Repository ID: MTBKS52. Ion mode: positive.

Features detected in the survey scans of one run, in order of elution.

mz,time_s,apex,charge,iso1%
369.755,1074,1.0e1,-,-
217.861,1075,2.0e1,-,-
376.801,1075,1.6e1,-,-
229.863,1075,1.1e1,-,-
299.896,1075,4.4e1,-,-
512.820,1075,2.8e1,-,-
127.965,1075,2.6e1,-,-
158.000,1075,1.8e1,-,-
171.994,1076,5.6e1,-,-
304.889,1076,5.4e1,-,-
287.883,1076,5.0e1,-,-
110.519,1076,3.6e1,-,-
247.869,1076,1.7e1,-,-
423.778,1076,1.2e1,-,-
163.994,1076,2.6e1,-,-
136.460,1076,1.8e1,-,-
103.953,1076,1.5e1,-,-
117.933,1077,2.4e1,-,-
109.019,1077,1.7e1,-,-
113.016,1077,1.2e1,-,-
574.670,1077,1.0e1,-,-
506.704,1078,1.7e1,-,-
210.922,1078,5.2e1,-,-
169.977,1078,5.0e1,-,-
350.862,1078,3.7e1,-,-
249.393,1078,2.6e1,-,-
183.978,1078,2.5e1,-,-
260.881,1078,1.8e1,-,-
122.966,1078,1.3e1,-,-
547.753,1078,9.4e0,-,-
115.969,1079,5.0e1,-,-
332.875,1079,1.9e1,-,-
235.942,1079,1.9e1,-,-
262.857,1079,1.6e1,-,-
541.709,1079,1.0e1,-,-
414.745,1079,6.4e1,-,-
426.841,1079,1.4e1,-,-
576.643,1079,1.2e1,-,-
165.447,1080,5.2e1,-,-
185.959,1080,5.0e1,-,-
156.973,1080,3.8e1,-,-
133.969,1080,2.9e1,-,-
125.470,1080,2.7e1,-,-
531.728,1080,2.5e1,-,-
127.454,1080,2.4e1,-,-
134.478,1080,1.6e1,-,-
306.863,1080,2.6e1,-,-
299.911,1080,1.9e1,-,-
163.988,1080,1.2e1,-,-
171.991,1081,5.7e1,-,-
338.842,1081,5.5e1,-,-
386.829,1081,4.8e1,-,-
155.988,1081,2.0e1,-,-
127.459,1081,1.8e1,-,-
725.569,1081,1.4e1,-,-
699.613,1081,1.8e1,-,-
138.995,1081,1.1e1,-,-
166.446,1081,9.1e0,-,-
143.962,1082,3.4e1,-,-
503.765,1082,2.6e1,-,-
164.449,1082,1.1e1,-,-
305.866,1082,6.0e1,-,-
310.846,1082,5.5e1,-,-
137.984,1082,1.2e1,-,-
159.970,1083,6.5e1,-,-
293.849,1083,4.9e1,-,-
387.813,1083,1.7e1,-,-
493.714,1083,1.3e1,-,-
342.849,1083,1.1e1,-,-
144.935,1083,1.8e1,-,-
194.925,1083,1.4e1,-,-
149.955,1084,3.1e1,-,-
153.944,1084,2.1e1,-,-
109.023,1084,1.3e1,-,-
445.733,1084,1.0e1,-,-
156.969,1085,3.0e1,-,-
117.933,1085,2.6e1,-,-
415.752,1085,2.4e1,-,-
185.912,1085,2.0e1,2,39
332.882,1085,1.9e1,-,-
386.833,1085,3.6e1,-,-
127.452,1085,1.6e1,-,-
191.923,1085,1.5e1,-,-
607.642,1085,1.4e1,-,-
293.843,1086,5.0e1,-,-
578.677,1086,1.6e1,-,-
174.451,1086,1.1e1,-,-
139.965,1086,6.4e1,-,-
100.505,1087,1.6e1,-,-
225.892,1087,1.1e1,-,-
117.939,1087,3.3e1,-,-
185.920,1087,1.4e1,-,-
112.958,1088,4.6e1,-,-
256.886,1088,2.3e1,-,-
230.897,1088,1.5e1,-,-
203.401,1088,1.3e1,-,-
174.457,1088,1.1e1,-,-
293.847,1088,5.4e1,-,-
263.865,1088,3.8e1,-,-
124.959,1088,1.0e1,-,-
287.886,1089,4.9e1,-,-
408.783,1089,4.3e1,-,-
310.845,1089,3.9e1,-,-
304.886,1089,2.1e1,-,-
112.013,1089,2.0e1,-,-
103.957,1089,1.3e1,-,-
145.932,1090,4.3e1,-,-
131.977,1090,1.8e1,-,-
287.891,1090,5.0e1,-,-
143.959,1090,4.3e1,-,-
291.844,1090,1.2e1,-,-
117.934,1091,2.8e1,-,-
410.774,1091,1.7e1,-,-
453.776,1091,1.6e1,-,-
137.959,1091,9.1e0,-,-
414.753,1092,3.7e1,-,-
159.966,1092,6.0e1,-,-
156.965,1092,2.1e1,-,-
408.783,1093,1.9e1,-,-
210.925,1094,1.6e1,-,-
263.863,1094,2.9e1,-,-
140.952,1094,1.2e1,-,-
262.855,1095,1.1e1,-,-
385.817,1095,2.0e1,-,-
115.967,1096,3.1e1,-,-
105.962,1096,1.0e1,-,-
159.969,1097,4.8e1,-,-
139.962,1097,4.2e1,-,-
338.842,1097,3.7e1,-,-
238.940,1097,1.0e1,-,-
287.885,1097,2.8e1,-,-
131.970,1097,1.3e1,-,-
210.921,1098,1.5e1,-,-
137.965,1099,1.1e1,-,-
193.922,1100,5.7e1,-,-
139.964,1100,4.4e1,-,-
293.846,1100,2.0e1,-,-
107.948,1100,1.1e1,-,-
142.963,1100,5.5e1,-,-
126.968,1100,1.2e1,-,-
187.956,1100,1.0e1,-,-
182.984,1101,4.1e1,-,-
100.928,1101,1.4e1,-,-
146.933,1101,1.2e1,-,-
408.785,1102,1.8e1,-,-
184.984,1103,1.7e1,-,-
186.959,1104,4.3e1,-,-
112.960,1104,3.0e1,-,-
263.866,1104,2.4e1,-,-
195.917,1104,1.0e1,-,-
310.847,1105,2.7e1,-,-
193.918,1105,5.1e1,-,-
114.971,1105,3.5e1,-,-
246.858,1106,3.6e1,-,-
310.838,1106,1.6e1,-,-
111.023,1108,1.0e1,-,-
186.956,1108,4.3e1,-,-
276.893,1108,9.1e0,-,-
338.842,1109,2.4e1,-,-
304.880,1109,1.0e1,-,-
234.947,1110,2.0e1,-,-
262.864,1110,1.3e1,-,-
143.957,1111,3.8e1,-,-
114.968,1111,2.5e1,-,-
159.967,1111,2.9e1,-,-
112.957,1111,2.4e1,-,-
142.961,1112,3.3e1,-,-
111.969,1112,1.4e1,-,-
117.937,1113,2.7e1,-,-
107.945,1113,1.2e1,-,-
156.970,1113,1.1e1,-,-
263.869,1113,2.4e1,-,-
100.930,1114,1.5e1,-,-
258.887,1115,4.0e1,-,-
246.866,1116,2.4e1,-,-
146.941,1117,1.5e1,-,-
193.921,1117,2.8e1,-,-
145.930,1118,4.3e1,-,-
263.860,1120,1.7e1,-,-
184.987,1120,1.2e1,-,-
146.938,1121,2.2e1,-,-
143.959,1122,3.8e1,-,-
186.952,1123,2.9e1,-,-
135.948,1123,2.0e1,-,-
142.964,1124,3.3e1,-,-
129.950,1124,1.0e1,-,-
128.950,1126,5.5e1,-,-
258.886,1126,2.6e1,-,-
139.958,1126,1.6e1,-,-
100.933,1127,1.6e1,-,-
154.973,1127,1.0e1,-,-
143.961,1127,3.5e1,-,-
163.939,1127,1.3e1,-,-
186.959,1129,2.9e1,-,-
118.940,1130,4.4e1,-,-
263.860,1131,1.7e1,-,-
118.943,1133,5.1e1,-,-
193.923,1134,1.8e1,-,-
130.966,1135,4.1e1,-,-
235.876,1135,1.2e1,-,-
